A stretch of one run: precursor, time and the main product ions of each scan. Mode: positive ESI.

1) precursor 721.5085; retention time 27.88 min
|mass|height|
|---|---|
|283.222|0.650|
|302.145|0.128|
|398.049|0.163|
|507.774|0.147|
|652.746|1.000|
|653.690|0.092|
|674.901|0.961|
|686.130|0.180|
|693.046|0.095|
|697.735|0.219|

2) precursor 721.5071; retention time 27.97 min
|mass|height|
|---|---|
|283.184|0.337|
|287.131|0.088|
|585.043|0.096|
|638.583|0.100|
|651.104|0.254|
|652.927|1.000|
|674.551|0.497|
|681.042|0.169|
|686.144|0.114|
|703.134|0.087|

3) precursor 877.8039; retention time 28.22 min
|mass|height|
|---|---|
|283.325|0.054|
|577.429|0.601|
|578.515|1.000|
|595.373|0.038|
|603.492|0.225|
|604.554|0.575|
|809.092|0.034|
|809.600|0.046|
|819.385|0.056|
|860.598|0.143|

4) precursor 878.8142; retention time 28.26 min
|mass|height|
|---|---|
|577.567|0.535|
|578.484|0.363|
|579.507|1.000|
|599.101|0.084|
|604.545|0.257|
|605.581|0.938|
|810.343|0.138|
|818.859|0.144|
|832.926|0.280|
|861.470|0.104|

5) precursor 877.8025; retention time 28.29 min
|mass|height|
|---|---|
|284.340|0.041|
|576.586|0.037|
|577.548|0.925|
|578.532|1.000|
|594.274|0.033|
|603.495|0.419|
|604.541|0.715|
|771.909|0.047|
|837.103|0.052|
|860.520|0.436|

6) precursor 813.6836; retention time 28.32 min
|mass|height|
|---|---|
|184.065|1.000|
|207.992|0.118|
|568.946|0.060|
|668.813|0.091|
|744.631|0.175|
|745.884|0.403|
|753.045|0.152|
|755.047|0.093|
|789.853|0.263|
|795.373|0.289|

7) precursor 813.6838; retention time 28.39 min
|mass|height|
|---|---|
|184.059|1.000|
|311.207|0.297|
|598.590|0.128|
|628.390|0.254|
|683.724|0.124|
|745.157|0.196|
|753.288|0.189|
|755.384|0.194|
|767.138|0.115|
|767.834|0.148|

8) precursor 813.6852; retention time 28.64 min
|mass|height|
|---|---|
|184.124|1.000|
|529.482|0.262|
|585.684|0.101|
|606.777|0.113|
|727.776|0.091|
|744.984|0.413|
|745.496|0.207|
|745.996|0.152|
|763.500|0.103|
|792.408|0.079|

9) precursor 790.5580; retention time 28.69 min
|mass|height|
|---|---|
|184.062|0.976|
|283.239|0.568|
|311.153|0.162|
|605.566|1.000|
|704.730|0.120|
|721.800|0.307|
|722.854|0.554|
|743.887|0.343|
|772.448|0.150|
|773.552|0.427|

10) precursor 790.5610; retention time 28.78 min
|mass|height|
|---|---|
|184.058|0.601|
|283.070|0.204|
|354.182|0.062|
|605.603|1.000|
|701.632|0.070|
|721.873|0.240|
|722.800|0.239|
|743.625|0.231|
|762.363|0.085|
|773.099|0.366|

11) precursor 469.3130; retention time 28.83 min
|mass|height|
|---|---|
|311.023|0.089|
|325.138|0.275|
|383.916|0.066|
|400.889|1.000|
|401.985|0.144|
|409.075|0.158|
|410.870|0.127|
|423.066|0.069|
|450.960|0.513|
|451.991|0.308|

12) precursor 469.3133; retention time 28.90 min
|mass|height|
|---|---|
|325.053|0.183|
|339.033|0.096|
|400.807|1.000|
|401.799|0.157|
|409.005|0.240|
|410.760|0.215|
|422.920|0.180|
|450.917|0.386|
|451.491|0.230|
|452.328|0.189|

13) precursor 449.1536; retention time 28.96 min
|mass|height|
|---|---|
|235.967|1.000|
|255.187|0.057|
|363.922|0.104|
|364.924|0.053|
|380.888|0.521|
|389.115|0.100|
|393.284|0.101|
|403.084|0.197|
|405.064|0.083|
|431.064|0.477|

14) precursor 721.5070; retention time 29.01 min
|mass|height|
|---|---|
|275.045|0.073|
|436.045|0.078|
|652.715|1.000|
|660.820|0.111|
|670.583|0.095|
|674.542|0.225|
|675.155|0.163|
|677.954|0.074|
|702.929|0.252|
|703.591|0.150|

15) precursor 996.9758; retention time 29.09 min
|mass|height|
|---|---|
|666.584|0.639|
|667.552|1.000|
|668.630|0.138|
|669.590|0.234|
|979.534|0.069|

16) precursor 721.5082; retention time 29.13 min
|mass|height|
|---|---|
|284.269|0.122|
|508.586|0.129|
|601.589|0.138|
|628.692|0.085|
|635.681|0.091|
|652.777|1.000|
|653.635|0.198|
|660.729|0.208|
|666.177|0.154|
|674.786|0.272|

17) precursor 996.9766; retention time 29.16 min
|mass|height|
|---|---|
|666.585|1.000|
|667.604|0.530|
|668.657|0.213|
|669.591|0.098|
|978.656|0.045|
|979.750|0.050|

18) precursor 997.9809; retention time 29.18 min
|mass|height|
|---|---|
|666.568|0.305|
|667.628|0.973|
|668.593|1.000|
|669.646|0.216|
|670.593|0.190|
|980.720|0.167|

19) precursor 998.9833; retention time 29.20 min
|mass|height|
|---|---|
|666.677|0.168|
|667.581|0.604|
|668.639|1.000|
|669.577|0.878|
|670.611|0.184|
|671.548|0.173|
|930.614|0.058|
|981.267|0.083|
|982.034|0.099|

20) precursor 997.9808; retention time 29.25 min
|mass|height|
|---|---|
|666.607|0.317|
|667.621|0.959|
|668.601|1.000|
|669.578|0.162|
|670.655|0.234|
|980.630|0.125|

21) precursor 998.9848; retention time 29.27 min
|mass|height|
|---|---|
|666.675|0.142|
|667.575|0.568|
|668.585|1.000|
|669.601|0.953|
|670.511|0.237|
|671.726|0.131|
|717.107|0.032|
|930.722|0.025|
|981.733|0.210|

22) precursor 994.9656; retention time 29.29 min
|mass|height|
|---|---|
|433.182|0.026|
|600.545|0.030|
|626.596|0.077|
|665.719|1.000|
|667.700|0.271|
|751.818|0.026|
|927.000|0.028|

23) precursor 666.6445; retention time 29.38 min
|mass|height|
|---|---|
|275.337|0.340|
|283.196|0.792|
|293.274|1.000|
|309.312|0.701|
|311.331|0.864|
|354.338|0.422|
|587.610|0.324|
|598.869|0.510|
|606.956|0.215|
|649.756|0.238|

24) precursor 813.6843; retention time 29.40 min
|mass|height|
|---|---|
|184.138|1.000|
|208.040|0.159|
|602.505|0.193|
|619.770|0.136|
|715.678|0.222|
|726.233|0.195|
|745.590|0.151|
|753.651|0.364|
|754.401|0.226|
|755.987|0.267|

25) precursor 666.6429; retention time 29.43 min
|mass|height|
|---|---|
|275.321|0.237|
|283.287|0.412|
|293.310|1.000|
|311.252|0.436|
|354.398|0.329|
|356.298|0.130|
|587.523|0.106|
|598.826|0.528|
|620.535|0.126|
|621.094|0.086|

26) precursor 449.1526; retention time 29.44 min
|mass|height|
|---|---|
|235.986|1.000|
|254.197|0.092|
|380.911|0.531|
|389.051|0.098|
|389.897|0.076|
|390.777|0.099|
|393.190|0.131|
|402.879|0.108|
|430.451|0.087|
|431.306|0.312|

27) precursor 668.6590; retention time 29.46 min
|mass|height|
|---|---|
|275.911|0.078|
|294.180|0.078|
|311.260|1.000|
|358.300|0.201|
|516.042|0.129|
|600.904|0.304|
|622.143|0.133|
|622.831|0.140|
|650.269|0.138|
|651.341|0.334|

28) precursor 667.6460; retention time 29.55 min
|mass|height|
|---|---|
|283.211|0.281|
|293.362|0.548|
|294.315|0.490|
|310.058|0.302|
|312.326|0.334|
|354.321|1.000|
|355.049|0.407|
|598.893|0.293|
|649.758|0.259|
|650.470|0.306|

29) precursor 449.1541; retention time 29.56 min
|mass|height|
|---|---|
|236.057|1.000|
|254.245|0.161|
|363.994|0.132|
|380.867|0.596|
|388.986|0.156|
|393.050|0.082|
|402.986|0.312|
|403.850|0.086|
|430.675|0.383|
|431.479|0.198|

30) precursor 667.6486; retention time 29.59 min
|mass|height|
|---|---|
|275.280|0.354|
|293.280|1.000|
|294.326|0.753|
|311.268|0.252|
|354.383|0.619|
|515.983|0.217|
|598.978|0.485|
|599.866|0.293|
|622.039|0.319|
|649.440|0.242|

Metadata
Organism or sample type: Mus musculus
Mass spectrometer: LTQ-FT Thermo Scientific
Treatment: fed high-fat diet
Material: hepatocyte lipid droplets
Method: TG positive mode LC-MS, LTQ ion trap
Genotype: wild type
Data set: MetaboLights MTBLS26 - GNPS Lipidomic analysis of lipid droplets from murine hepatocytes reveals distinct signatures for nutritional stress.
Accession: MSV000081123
